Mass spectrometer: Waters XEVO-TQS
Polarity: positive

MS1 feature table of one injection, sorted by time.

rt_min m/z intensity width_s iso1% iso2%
2.06 687.203 1.4e7 38 - -
2.06 687.267 1.4e7 35 - -
2.06 835.378 1.1e7 35 - -
2.11 303.644 2.2e7 28 - -
2.11 757.291 1.6e7 47 - -
2.16 268.114 1.4e7 76 - -
2.16 326.241 1.4e7 127 - -
2.16 326.177 1.3e7 57 - -
2.43 761.451 1.6e7 41 - -
2.43 761.963 1.5e7 38 - -
2.48 460.352 1.6e7 158 - -
2.48 570.131 1.5e7 120 - -
2.48 402.419 1.2e7 73 - -
2.53 570.259 1.6e7 117 - -
2.53 487.941 1.1e7 35 - -
2.53 542.670 1.0e7 22 - -
2.58 570.195 1.5e7 120 - -
2.64 570.451 1.6e7 158 - -
2.64 570.643 1.3e7 54 - -
2.64 570.707 1.3e7 28 - -
2.64 348.967 1.2e7 41 - -
2.64 570.003 1.2e7 25 - -
2.64 402.548 1.1e7 28 - -
2.64 349.351 1.0e7 16 - -
2.64 267.858 1.0e7 38 - -
2.69 570.515 1.4e7 142 - -
2.69 570.323 1.4e7 120 - -
2.69 305.692 1.3e7 73 - -
2.69 348.839 1.2e7 41 - -
2.69 349.287 1.2e7 38 - -
2.69 348.903 1.1e7 41 - -
2.69 393.009 1.1e7 22 - -
2.69 460.672 1.0e7 25 - -
2.74 570.387 1.4e7 120 - -
2.74 570.067 1.3e7 76 - -
2.74 516.682 1.3e7 41 - -
2.74 326.049 1.1e7 60 - -
2.79 349.159 1.3e7 38 - -
2.79 269.010 1.2e7 35 - -
2.79 460.608 1.2e7 51 - -
2.79 516.746 1.1e7 41 - -
2.79 348.775 1.1e7 13 - -
2.85 371.052 1.1e7 25 - -
2.85 268.818 1.0e7 19 - -
2.90 460.095 1.5e7 158 - -
2.90 181.175 1.4e7 28 - -
2.90 349.031 1.2e7 38 - -
2.90 326.561 1.1e7 60 - -
2.95 268.562 1.3e7 57 - -
2.95 269.074 1.2e7 22 - -
2.95 415.094 1.1e7 32 - -
3.01 181.111 1.7e7 32 - -
3.01 180.919 1.5e7 25 - -
3.01 180.855 1.5e7 25 - -
3.01 263.056 1.3e7 16 - -
3.06 139.561 2.0e7 41 - -
3.06 180.791 1.5e7 35 - -
3.06 181.239 1.3e7 28 - -
3.06 262.992 1.2e7 16 - -
3.06 268.946 1.2e7 28 - -
3.06 268.754 9.8e6 28 - -
3.11 779.117 1.3e7 13 - -
3.11 262.864 1.2e7 22 - -
3.11 370.988 1.1e7 38 - -
3.11 269.138 1.0e7 19 - -
3.22 326.433 1.5e7 98 - -
3.27 834.674 2.1e7 47 - -
3.27 834.994 2.1e7 19 - -
3.27 835.186 1.8e7 19 - -
3.27 402.355 1.6e7 158 - -
3.27 402.291 1.4e7 127 - -
3.27 401.971 1.4e7 92 - -
3.27 541.966 1.3e7 44 - -
3.32 834.738 2.2e7 19 - -
3.32 611.225 2.1e7 25 - -
3.32 612.121 2.1e7 22 - -
3.32 611.865 2.1e7 22 - -
3.32 612.057 2.1e7 28 - -
3.32 834.930 2.1e7 51 - -
3.32 611.737 2.1e7 25 - -
3.32 686.947 2.0e7 35 - -
3.32 535.885 2.0e7 22 - -
3.32 611.993 2.0e7 25 - -
3.32 834.866 1.9e7 38 - -
3.32 757.291 1.9e7 32 - -
3.32 834.802 1.9e7 104 - -
3.32 612.185 1.9e7 22 - -
3.32 687.203 1.8e7 32 - -
3.32 835.058 1.8e7 41 - -
3.32 687.139 1.8e7 25 - -
3.32 687.075 1.7e7 117 - -
3.32 835.250 1.7e7 19 - -
3.32 535.949 1.6e7 25 - -
3.32 761.451 1.5e7 19 - -
3.32 402.227 1.5e7 155 - -
3.32 402.099 1.5e7 152 - -
3.32 761.515 1.5e7 19 - -
3.32 762.027 1.5e7 19 - -
3.32 536.205 1.4e7 22 - -
3.32 402.163 1.4e7 120 - -
3.32 761.899 1.3e7 19 - -
3.32 570.579 1.3e7 57 - -
3.32 326.113 1.3e7 117 - -
3.32 761.643 1.3e7 16 - -
3.37 686.755 2.1e7 44 - -
3.37 686.563 2.1e7 38 - -
3.37 761.195 2.1e7 51 - -
3.37 611.929 2.1e7 28 - -
3.37 611.609 2.0e7 22 - -
3.37 686.627 2.0e7 41 - -
3.37 611.289 1.9e7 19 - -
3.37 687.011 1.9e7 57 - -
3.37 686.819 1.9e7 108 - -
3.37 611.673 1.9e7 22 - -
3.37 686.883 1.9e7 114 - -
3.37 611.353 1.9e7 28 - -
3.37 686.691 1.9e7 28 - -
3.37 831.346 1.9e7 22 - -
3.37 612.249 1.8e7 19 - -
3.37 536.077 1.8e7 22 - -
3.37 535.757 1.7e7 22 - -
3.37 761.387 1.7e7 25 - -
3.37 536.141 1.7e7 22 - -
3.37 609.369 1.6e7 19 - -
3.37 402.419 1.6e7 35 - -
3.37 402.035 1.4e7 108 - -
3.37 535.565 1.3e7 16 - -
3.37 349.223 1.2e7 85 - -
3.43 611.033 2.1e7 41 - -
3.43 535.693 1.6e7 22 - -
3.43 359.594 1.5e7 70 - -
3.43 535.629 1.4e7 19 - -
3.43 612.377 1.3e7 16 - -
3.43 326.177 1.3e7 51 - -
3.48 535.821 1.6e7 22 - -
3.53 542.606 1.2e7 79 - -
3.53 349.095 1.1e7 25 - -
3.74 267.794 1.4e7 19 - -
3.74 267.730 1.3e7 13 - -
3.74 349.159 1.1e7 22 - -
3.74 799.023 8.7e6 16 - -
3.80 128.805 1.5e7 28 - -
3.85 268.626 2.0e7 32 - -
3.85 128.869 1.6e7 32 - -
3.85 128.933 1.6e7 38 - -
3.85 128.741 1.5e7 32 - -
3.85 129.125 1.5e7 35 - -
3.85 129.061 1.5e7 28 - -
3.85 128.677 1.4e7 16 - -
3.85 128.613 1.3e7 13 - -
3.85 270.098 9.5e6 13 - -
3.85 460.543 9.5e6 44 - -
3.85 570.003 9.0e6 16 - -
3.85 348.903 8.6e6 16 - -
3.90 268.754 2.2e7 28 - -
3.90 268.818 2.1e7 25 - -
3.90 269.138 2.0e7 28 - -
3.90 269.010 2.0e7 32 - -
3.90 268.882 2.0e7 25 - -
3.90 180.791 2.0e7 51 - -
3.90 268.946 2.0e7 25 - -
3.90 269.074 1.9e7 32 - -
3.90 128.997 1.8e7 35 - -
3.90 268.690 1.8e7 35 - -
3.90 269.202 1.6e7 32 - -
3.90 129.189 1.6e7 32 - -
3.90 269.266 1.5e7 22 - -
3.90 262.992 1.5e7 22 - -
3.90 262.928 1.5e7 25 - -
3.90 262.608 1.1e7 22 - -
3.90 516.682 1.1e7 51 - -
3.90 570.579 1.0e7 51 - -
3.95 145.195 1.5e7 44 - -
3.95 144.875 1.5e7 51 - -
3.95 262.800 1.3e7 28 - -
3.95 686.627 9.2e6 32 - -
4.01 178.614 1.4e7 47 - -
4.01 570.643 1.2e7 32 - -
4.06 144.811 1.9e7 47 - -
4.06 145.067 1.9e7 47 - -
4.06 145.003 1.8e7 47 - -
4.06 144.939 1.6e7 51 - -
4.06 145.131 1.6e7 44 - -
4.06 144.619 1.6e7 25 - -
4.06 144.747 1.5e7 44 - -
4.06 144.683 1.5e7 54 - -
4.06 144.555 1.2e7 22 - -
4.06 687.011 1.1e7 25 - -
4.06 686.819 9.9e6 32 - -
4.11 263.184 1.1e7 25 - -
4.11 686.499 9.9e6 28 - -
4.17 180.919 2.2e7 44 - -
4.17 181.175 2.1e7 51 - -
4.17 180.855 2.0e7 44 - -
4.17 139.561 2.0e7 38 - -
4.17 180.727 2.0e7 47 - -
4.17 180.599 1.5e7 38 - -
4.17 262.672 1.3e7 28 - -
4.17 139.497 9.6e6 19 - -
4.22 268.114 2.2e7 51 - -
